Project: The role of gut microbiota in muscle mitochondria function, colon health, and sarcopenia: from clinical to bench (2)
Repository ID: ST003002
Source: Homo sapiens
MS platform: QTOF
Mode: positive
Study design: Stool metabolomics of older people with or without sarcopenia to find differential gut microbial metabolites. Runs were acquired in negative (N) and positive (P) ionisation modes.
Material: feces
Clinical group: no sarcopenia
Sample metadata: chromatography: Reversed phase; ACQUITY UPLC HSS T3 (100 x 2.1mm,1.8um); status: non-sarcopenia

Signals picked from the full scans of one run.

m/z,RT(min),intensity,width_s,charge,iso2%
129.537,2.05,9.2e2,3,-,-
333.050,2.06,8.1e2,3,-,-
299.092,2.06,4.8e2,2,-,-
179.081,2.06,4.5e2,3,-,-
128.003,2.06,3.8e2,2,-,-
239.090,2.06,3.6e2,5,-,-
264.082,2.06,3.3e2,2,-,-
248.149,2.07,9.4e2,3,-,-
261.124,2.07,8.1e2,6,-,-
270.131,2.07,4.3e2,2,-,-
354.151,2.08,6.9e2,3,-,-
70.030,2.08,4.3e2,3,-,-
348.176,2.08,5.0e2,3,-,-
209.128,2.09,8.4e2,3,-,-
269.186,2.09,7.3e2,4,-,-
248.176,2.09,5.0e2,5,-,-
283.124,2.09,3.5e2,4,-,-
128.951,2.09,3.5e2,11,-,-
204.069,2.10,7.3e2,2,-,-
176.989,2.10,7.0e2,19,-,-
253.117,2.10,6.3e2,4,-,-
153.980,2.10,4.0e2,37,-,-
180.978,2.11,1.2e3,62,-,-
53.020,2.11,5.5e2,43,-,-
143.019,2.11,4.3e2,20,-,-
81.017,2.11,3.6e2,8,-,-
101.008,2.11,2.7e2,5,-,-
267.134,2.12,6.9e2,8,-,-
158.938,2.12,3.7e2,19,-,-
136.923,2.12,3.6e2,18,-,-
183.103,2.12,2.9e2,4,-,-
187.087,2.13,8.6e2,11,-,-
91.015,2.13,4.3e2,38,-,-
78.023,2.13,3.0e2,5,-,-
251.975,2.13,2.5e2,6,-,-
333.108,2.13,1.1e3,4,-,-
280.129,2.13,4.6e2,5,-,-
159.993,2.13,4.6e2,63,-,-
98.962,2.13,4.5e2,5,-,-
132.958,2.13,3.7e2,22,-,-
94.041,2.13,3.3e2,7,-,-
200.023,2.13,3.1e2,15,-,-
113.060,2.13,2.7e2,5,-,-
363.190,2.14,6.0e2,4,-,-
171.982,2.14,3.2e2,10,-,-
237.159,2.15,1.1e3,3,-,-
259.176,2.15,9.1e2,3,-,-
169.096,2.15,6.5e2,3,-,-
268.136,2.15,5.4e2,3,-,-
191.022,2.15,4.3e2,24,-,-
289.939,2.15,4.3e2,42,-,-
334.187,2.15,4.0e2,2,-,-
254.103,2.15,3.0e2,2,-,-
127.956,2.15,2.6e2,6,-,-
206.118,2.16,1.2e3,4,-,-
175.028,2.16,7.6e2,57,-,-
375.187,2.16,5.3e2,4,-,-
318.166,2.16,4.8e2,6,-,-
125.026,2.16,4.6e2,57,-,-
272.937,2.16,3.9e2,37,-,-
294.144,2.16,3.6e2,3,-,-
96.962,2.16,3.2e2,6,-,-
287.069,2.17,5.2e2,4,-,-
122.024,2.17,5.1e2,35,-,-
152.071,2.17,4.5e2,3,-,-
84.045,2.17,3.4e2,4,-,-
240.086,2.18,4.1e2,6,-,-
218.102,2.18,3.9e2,4,-,-
387.271,2.18,3.7e2,2,-,-
100.944,2.18,3.2e2,15,-,-
156.139,2.18,1.0e3,3,-,-
238.071,2.19,1.3e3,4,-,-
223.094,2.19,8.9e2,3,-,-
223.107,2.19,6.3e2,3,-,-
260.053,2.19,6.2e2,4,-,-
218.085,2.19,3.6e2,2,-,-
136.062,2.19,3.5e2,11,-,-
213.122,2.19,2.9e2,12,-,-
293.186,2.20,1.0e3,4,-,-
304.186,2.20,5.4e2,3,-,-
331.197,2.20,4.7e2,3,-,-
228.069,2.21,9.9e2,3,-,-
142.098,2.21,8.8e2,4,-,-
111.044,2.21,3.9e2,5,-,-
124.087,2.21,3.7e2,3,-,-
230.158,2.22,8.3e2,19,-,-
169.086,2.22,4.0e2,4,-,-
331.950,2.22,3.7e2,25,-,-
125.071,2.22,3.7e2,3,-,-
330.145,2.22,3.5e2,2,-,-
194.038,2.22,3.3e2,4,-,-
317.114,2.22,3.1e2,7,-,-
131.930,2.23,6.4e2,56,-,-
81.045,2.23,4.7e2,3,-,-
274.176,2.23,3.8e2,3,-,-
307.168,2.23,4.0e2,5,-,-
237.123,2.24,1.0e3,4,-,-
267.133,2.24,8.1e2,3,-,-
346.197,2.24,6.3e2,3,-,-
212.091,2.24,4.7e2,2,-,-
